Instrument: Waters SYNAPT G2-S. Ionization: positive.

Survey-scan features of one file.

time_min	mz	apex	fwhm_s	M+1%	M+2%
12.43	762.093	5.2e3	15	-	-
12.43	504.343	5.2e3	15	-	-
12.43	784.490	2.9e3	29	-	-
12.49	760.636	1.1e4	20	60	-
12.54	830.508	2.0e4	17	51	25
12.54	836.517	9.6e3	17	-	-
12.54	341.305	9.5e3	20	-	-
12.54	355.284	2.6e3	26	-	-
12.61	773.507	8.4e3	14	-	-
12.61	818.569	7.7e3	14	-	-
12.61	573.487	6.6e3	32	-	-
12.61	125.987	2.9e3	35	-	-
12.61	420.318	2.5e3	35	-	-
12.66	789.482	1.4e4	14	46	-
12.66	900.569	6.1e3	14	-	-
12.66	749.514	3.2e3	20	-	-
12.66	171.118	2.6e3	35	-	-
12.66	706.491	2.4e3	15	-	-
12.72	858.596	9.6e3	18	55	-
12.72	765.483	4.3e3	20	-	-
12.72	653.451	3.5e3	12	-	-
12.72	226.180	2.5e3	29	-	-
12.72	634.447	2.5e3	26	-	-
12.77	874.570	1.5e4	18	54	34
12.77	114.092	3.2e3	206	-	-
12.82	727.025	2.9e3	29	-	-
12.82	273.167	2.9e3	32	-	-
12.82	607.441	2.7e3	29	-	-
12.82	168.150	2.6e3	29	-	-
12.82	133.068	2.6e3	26	-	-
12.87	629.454	1.5e4	32	39	-
12.87	613.480	8.9e3	32	56	-
12.87	679.471	4.1e3	44	-	-
12.87	118.123	3.3e3	38	-	-
12.87	475.325	3.3e3	44	-	-
12.87	171.993	3.0e3	32	-	-
12.87	317.115	2.9e3	32	-	-
12.87	114.111	2.8e3	29	-	-
12.87	409.181	2.5e3	29	-	-
12.87	277.105	2.5e3	32	-	-
12.92	215.125	1.9e4	61	-	-
12.92	125.108	3.7e3	203	-	-
12.92	149.108	3.3e3	187	-	-
12.92	194.119	2.9e3	17	-	-
12.92	579.863	2.7e3	20	-	-
12.92	137.108	2.6e3	26	-	-
12.92	467.300	2.3e3	29	-	-
12.97	217.105	1.8e4	254	-	-
12.97	229.141	1.5e4	90	-	-
12.97	336.128	2.8e3	29	-	-
12.97	393.208	2.8e3	12	-	-
12.97	276.199	2.8e3	38	-	-
12.97	164.129	2.6e3	21	-	-
12.97	876.660	2.6e3	24	-	-
12.97	722.498	2.6e3	15	-	-
12.97	218.157	2.5e3	20	-	-
13.02	199.004	4.2e3	197	-	-
13.02	426.218	3.6e3	44	-	-
13.02	349.183	3.1e3	41	-	-
13.02	465.338	3.1e3	41	-	-
13.02	293.174	2.9e3	26	-	-
13.02	470.332	2.8e3	37	-	-
13.10	818.604	6.3e3	14	-	-
13.10	639.899	2.6e3	17	-	-
13.15	638.607	1.5e4	23	45	-
13.25	876.568	1.8e4	12	50	-
13.25	892.542	7.9e3	15	71	-
13.25	851.572	4.6e3	15	-	-
13.30	655.469	2.3e4	15	44	-
13.30	639.494	1.9e4	26	44	-
13.30	718.536	1.9e4	18	-	-
13.30	599.502	7.7e3	96	-	-
13.30	618.515	5.4e3	15	-	-
13.30	727.449	3.6e3	55	-	-
13.35	577.518	1.8e4	18	40	-
13.35	660.437	4.0e3	55	-	-
13.35	595.371	3.6e3	238	-	-
13.40	664.623	1.6e4	17	-	-
13.40	250.178	4.3e3	206	-	-
13.45	575.467	9.9e3	90	-	-
13.45	906.687	5.2e3	46	-	-
13.45	614.482	4.9e3	17	-	-
13.45	297.241	4.0e3	212	-	-
13.50	739.568	2.2e4	84	52	-
13.50	559.516	2.0e4	116	-	-
13.50	711.505	1.6e4	221	78	-
13.50	755.537	1.6e4	90	-	-
13.50	733.519	1.5e4	58	-	-
13.50	613.479	6.1e3	29	-	-
13.50	591.436	5.5e3	72	-	-
13.50	251.047	4.9e3	69	-	-
13.50	719.445	4.3e3	235	-	-
13.50	645.399	4.1e3	58	-	-
13.58	579.428	1.7e4	101	31	-
13.58	770.047	1.5e4	38	-	-
13.58	430.389	1.5e4	270	-	-
13.58	557.412	1.4e4	67	-	-
13.58	792.060	1.1e4	35	69	-
13.58	535.400	1.0e4	41	48	-
13.58	388.394	9.1e3	229	-	-
13.58	540.901	7.4e3	29	78	-
13.58	814.073	7.3e3	29	-	-
13.58	964.712	6.9e3	26	-	-
13.58	1052.765	6.6e3	26	-	-
13.58	1096.791	6.1e3	32	-	-
13.58	1008.738	6.0e3	32	-	-
13.58	1140.818	6.0e3	26	-	-
13.58	876.658	5.5e3	20	-	-
13.58	1184.845	5.3e3	17	-	-
13.58	513.384	5.1e3	69	-	-
13.58	691.959	4.9e3	20	91	-
13.63	838.629	1.9e4	32	57	-
13.63	796.580	1.8e4	14	-	-
13.63	1168.849	1.7e4	32	67	-
13.63	665.505	1.5e4	11	-	-
13.63	777.550	1.1e4	58	-	-
13.63	707.490	1.1e4	26	-	-
13.63	503.323	7.6e3	90	-	-
13.63	606.941	6.2e3	35	117	-
13.63	920.686	6.0e3	26	-	-
13.63	673.488	5.8e3	32	-	-
13.63	832.632	5.5e3	29	-	-
13.63	687.515	5.0e3	26	-	-
13.63	651.471	4.9e3	26	-	-
13.63	429.375	4.7e3	58	-	-
13.68	527.401	1.9e4	35	51	-
13.68	992.744	1.8e4	35	59	-
13.68	1080.796	1.8e4	35	63	-
13.68	1124.821	1.8e4	32	67	-
13.68	1036.770	1.7e4	32	63	-
13.68	948.718	1.7e4	32	55	-
13.68	904.691	1.6e4	38	-	-
13.68	601.479	9.8e3	87	48	-
13.68	961.797	9.7e3	17	-	-
13.68	977.775	7.7e3	12	-	-
13.68	562.915	7.4e3	29	83	-
13.68	518.889	7.3e3	29	-	-
13.68	617.452	6.6e3	38	-	-
13.68	584.928	6.2e3	26	101	-
13.68	713.530	5.9e3	32	-	-
13.68	1004.796	5.7e3	12	-	-
13.68	656.533	5.7e3	26	-	-
13.68	529.370	5.6e3	75	-	-
13.68	421.331	4.5e3	38	-	-
13.68	714.534	4.5e3	26	-	-
13.73	860.665	1.5e4	35	49	-
13.73	505.388	1.0e4	49	51	-
13.73	496.876	6.1e3	35	88	-
13.73	293.175	5.1e3	40	-	-
13.73	678.474	4.7e3	90	-	-
13.78	469.329	1.8e4	58	33	-
13.78	563.465	1.7e4	90	41	-
13.78	691.496	1.5e4	93	49	30
13.78	686.441	1.5e4	81	41	-
13.78	393.298	1.2e4	49	-	-
13.78	391.284	1.1e4	229	-	-
13.78	113.133	1.0e4	277	-	-
13.78	728.588	9.0e3	38	-	-
13.78	485.302	8.3e3	64	-	-
13.78	279.159	7.5e3	101	-	-
13.78	167.034	7.4e3	61	-	-
13.78	817.640	6.9e3	32	-	-
13.78	773.612	6.7e3	26	-	-
13.78	677.475	5.5e3	113	-	-
13.83	675.515	2.0e4	52	44	-
13.83	841.638	1.6e4	75	51	-
13.83	682.633	1.2e4	43	-	-
13.83	717.510	1.0e4	76	50	-
13.83	368.425	9.5e3	46	-	-
13.83	960.770	8.0e3	18	-	-
13.83	336.326	7.6e3	195	-	-
13.83	640.534	6.3e3	26	-	-
13.83	679.430	5.8e3	32	-	-
13.83	585.450	4.9e3	12	-	-
13.83	551.391	4.7e3	12	-	-
13.88	419.315	2.0e4	84	31	-
13.88	560.503	2.0e4	44	-	-
13.88	551.599	1.6e4	70	-	-
13.88	275.165	1.5e4	84	-	-
13.88	551.670	1.3e4	24	-	-
13.88	701.530	1.1e4	58	-	-
13.88	285.242	1.0e4	101	-	-
13.88	511.243	9.9e3	29	-	-
13.88	621.443	8.9e3	151	-	-
13.88	702.535	8.6e3	26	-	-
13.88	71.086	7.2e3	84	-	-
13.88	85.102	6.5e3	43	-	-
13.88	857.605	5.9e3	55	-	-
13.88	551.449	5.4e3	15	-	-
13.93	577.481	2.1e4	64	38	-
13.93	298.347	1.9e4	78	-	-
13.93	312.325	1.4e4	212	-	-
13.93	670.560	1.4e4	78	51	-
13.93	550.666	1.4e4	32	-	-
13.93	471.287	1.1e4	55	-	-
13.93	551.551	1.1e4	40	-	-
13.93	517.460	8.6e3	79	-	-
13.93	433.331	7.3e3	49	-	-
13.93	721.503	5.6e3	47	-	-
13.93	551.431	5.2e3	18	-	-
13.93	141.164	5.2e3	17	-	-
13.93	574.536	5.1e3	18	-	-
13.93	709.502	4.6e3	18	-	-
13.98	784.577	2.2e4	49	-	-
13.98	340.353	1.7e4	191	-	-
13.98	576.475	1.1e4	87	-	-
13.98	696.576	1.0e4	70	50	-
13.98	303.305	9.3e3	75	-	-
13.98	916.742	9.0e3	23	-	-
13.98	625.538	8.3e3	67	-	-
13.98	327.253	6.8e3	64	-	-
13.98	597.600	6.0e3	20	-	-
13.98	439.377	5.4e3	20	-	-
13.98	226.216	5.3e3	41	-	-
14.06	254.248	1.1e4	92	-	-
14.06	397.295	9.3e3	168	-	-
14.06	632.577	8.8e3	44	-	-
14.06	600.516	7.5e3	49	-	-
14.06	626.538	6.8e3	29	-	-
14.06	352.321	6.3e3	69	-	-
14.06	423.311	6.3e3	61	-	-
14.06	447.346	5.5e3	43	-	-
14.06	95.086	4.9e3	17	-	-
14.11	609.593	1.1e4	26	-	-
14.11	631.571	9.8e3	41	-	-
14.11	872.717	9.0e3	32	-	-
14.11	721.553	8.4e3	55	-	-
14.11	638.571	7.6e3	38	-	-
14.11	727.545	6.6e3	44	-	-
14.11	722.590	6.2e3	20	-	-
14.11	743.521	5.7e3	26	-	-
14.11	700.568	5.6e3	69	-	-
14.11	647.476	5.1e3	26	-	-
14.11	412.313	5.1e3	29	-	-
14.11	722.506	4.7e3	41	-	-
14.11	453.396	4.7e3	23	-	-
14.16	684.573	2.2e4	79	46	-
14.16	536.613	1.8e4	55	38	-
14.16	715.547	1.6e4	55	51	-
14.16	494.565	1.4e4	52	40	-
14.16	731.524	1.3e4	52	50	-
14.16	366.373	1.2e4	55	-	-
14.16	690.619	7.6e3	20	-	-
14.16	539.496	5.1e3	26	-	-
14.21	619.471	1.3e4	32	43	-
14.21	727.609	7.5e3	35	-	-
14.21	519.440	6.4e3	55	-	-
14.21	656.546	5.2e3	44	-	-
14.21	533.386	4.6e3	99	-	-
14.26	640.587	1.8e4	58	45	-
14.26	710.594	1.0e4	64	47	-
14.26	569.433	9.9e3	26	-	-
14.26	552.536	8.5e3	32	-	-
14.26	735.521	8.2e3	55	-	-
14.26	429.089	7.5e3	15	-	-
14.26	281.051	7.1e3	15	-	-
14.26	547.506	6.7e3	61	-	-
14.26	737.537	5.9e3	55	-	-
14.26	574.522	5.7e3	18	-	-
14.26	529.459	5.6e3	81	-	-
14.26	741.564	5.2e3	32	-	-
14.26	573.484	4.6e3	18	-	-
14.26	229.086	4.5e3	18	-	-
14.31	309.279	2.3e4	133	23	-
14.31	692.617	2.1e4	63	48	-
14.31	281.295	1.7e4	32	-	-
14.31	589.519	1.3e4	24	50	-
14.31	629.510	1.1e4	32	-	-
14.31	668.653	1.0e4	35	-	-
14.31	714.588	8.8e3	55	-	-
14.31	325.274	7.0e3	93	-	-
14.31	666.466	5.9e3	75	-	-
14.31	652.585	5.6e3	17	-	-
14.31	327.337	5.5e3	18	-	-
14.36	441.321	1.6e4	81	32	-
14.36	823.625	1.0e4	58	56	-
14.36	654.601	6.2e3	15	-	-
14.36	709.500	5.7e3	20	-	-
14.41	411.311	1.7e4	111	-	-
14.41	411.397	1.5e4	46	-	-
14.41	548.612	1.2e4	78	41	-
14.41	427.304	1.1e4	226	-	-
14.41	561.450	1.1e4	84	-	-
14.41	646.597	1.1e4	23	-	-
14.41	780.633	8.3e3	63	-	-
14.41	587.465	8.3e3	84	-	-
14.41	750.622	5.7e3	26	-	-
14.41	680.618	5.5e3	29	-	-
14.41	549.449	5.4e3	44	-	-
14.41	383.330	5.3e3	58	-	-
14.41	258.098	5.0e3	43	-	-
14.41	510.460	5.0e3	37	-	-
14.47	731.494	1.9e4	58	57	-
14.47	607.467	1.8e4	26	-	-
14.47	610.184	1.3e4	69	58	44
14.47	455.336	1.2e4	104	-	-
14.47	538.538	1.1e4	38	-	-
14.47	785.575	1.1e4	61	-	-
14.47	869.670	1.1e4	46	-	-
14.47	269.248	8.0e3	98	-	-
14.47	736.537	7.3e3	64	-	-
14.47	281.248	7.1e3	107	-	-
14.47	536.475	6.4e3	87	-	-
14.47	548.474	6.0e3	55	-	-
14.54	469.351	1.7e4	64	-	-
14.54	724.608	1.5e4	47	50	-
14.54	922.770	1.4e4	20	-	-
14.54	579.582	1.3e4	20	-	-
14.54	745.540	1.2e4	58	55	-
14.54	769.602	1.2e4	58	-	-
14.54	728.602	1.0e4	58	-	-
14.54	790.646	9.7e3	14	-	-
14.54	439.203	9.4e3	46	-	-
14.54	738.624	9.1e3	58	-	-
14.54	743.578	7.9e3	43	74	-
14.54	759.561	7.6e3	55	-	-
14.54	764.638	7.6e3	14	-	-
14.54	742.618	7.2e3	32	-	-
14.54	491.373	7.2e3	40	-	-
14.54	444.333	5.4e3	67	-	-
14.59	729.563	1.4e4	61	63	-
14.59	943.699	1.4e4	17	-	-
14.59	265.253	1.3e4	49	-	-
14.59	621.541	1.2e4	46	-	-
14.59	763.601	9.3e3	49	-	-
14.59	602.568	8.9e3	20	-	-
14.59	411.349	7.6e3	26	-	-
14.59	247.242	6.9e3	14	-	-
14.59	755.579	6.0e3	29	-	-
14.59	771.555	5.4e3	35	-	-
14.59	561.524	5.0e3	20	-	-
14.64	439.341	2.2e4	81	30	-
14.64	816.644	1.9e4	17	-	-
14.64	451.342	1.1e4	75	-	-
14.64	779.581	7.5e3	46	-	-
14.70	483.368	2.3e4	55	-	-
14.70	628.550	2.0e4	29	-	-
14.70	300.290	2.0e4	61	-	-
14.70	654.571	1.9e4	43	40	-
14.70	629.552	1.5e4	24	-	-
14.70	640.622	1.2e4	47	-	-
14.70	660.610	1.1e4	15	-	-
14.70	777.563	1.0e4	52	-	-
14.70	756.636	9.9e3	35	-	-
14.70	709.594	8.8e3	58	-	-
14.70	664.623	8.0e3	15	-	-
14.70	104.107	6.6e3	75	-	-
14.75	355.284	1.9e4	58	-	-
14.75	649.476	1.8e4	32	37	-
14.75	749.584	1.8e4	32	52	-
14.75	327.289	1.7e4	76	-	-
14.75	659.605	9.7e3	12	-	-
14.75	765.566	9.4e3	61	-	-
14.75	637.624	8.5e3	12	-	-
14.75	621.484	8.2e3	21	-	-
14.75	571.504	6.2e3	46	-	-
14.80	591.534	2.1e4	44	45	-
14.80	811.603	2.0e4	35	52	-
14.80	564.644	1.6e4	18	-	-
14.80	752.637	9.7e3	32	-	-
14.85	589.520	1.3e4	17	-	-
14.85	757.594	1.1e4	38	62	-
14.85	773.570	1.1e4	35	-	-
14.85	479.373	8.7e3	46	-	-
14.85	549.521	8.4e3	61	-	-
14.85	763.552	8.4e3	55	-	-
14.85	297.279	6.8e3	76	-	-
14.85	525.484	5.9e3	15	-	-
14.90	766.654	2.2e4	14	55	-
14.90	596.596	1.5e4	41	38	-
14.90	327.337	1.1e4	14	-	-
14.90	680.583	9.6e3	23	-	-
14.90	296.295	9.6e3	93	-	-
14.90	580.567	9.1e3	38	-	-
14.90	851.655	7.7e3	38	-	-
14.95	579.360	1.4e4	58	-	-
14.95	773.540	9.2e3	23	-	-
14.95	602.554	8.3e3	32	-	-
14.95	722.519	6.1e3	17	-	-
15.03	577.553	1.1e4	49	-	-
15.03	654.601	9.1e3	35	-	-
15.03	642.567	7.2e3	14	-	-
15.03	552.539	5.5e3	14	-	-
15.08	575.537	7.5e3	47	-	-
15.08	497.382	7.5e3	76	-	-
15.08	673.531	6.5e3	14	-	-
15.08	71.086	4.7e3	14	-	-
15.13	681.601	1.9e4	24	-	-
15.13	671.558	1.2e4	18	-	-
15.13	563.537	7.8e3	50	-	-
15.13	741.496	6.6e3	12	-	-
15.13	573.519	6.2e3	43	-	-
15.13	776.608	5.9e3	23	-	-
15.18	737.566	2.1e4	24	45	-
15.18	357.068	1.3e4	26	-	-
15.18	451.451	1.0e4	15	-	-
15.18	791.634	7.2e3	50	-	-
15.18	784.664	7.2e3	15	-	-
15.18	785.626	6.7e3	32	77	-
15.18	776.586	6.5e3	26	-	-
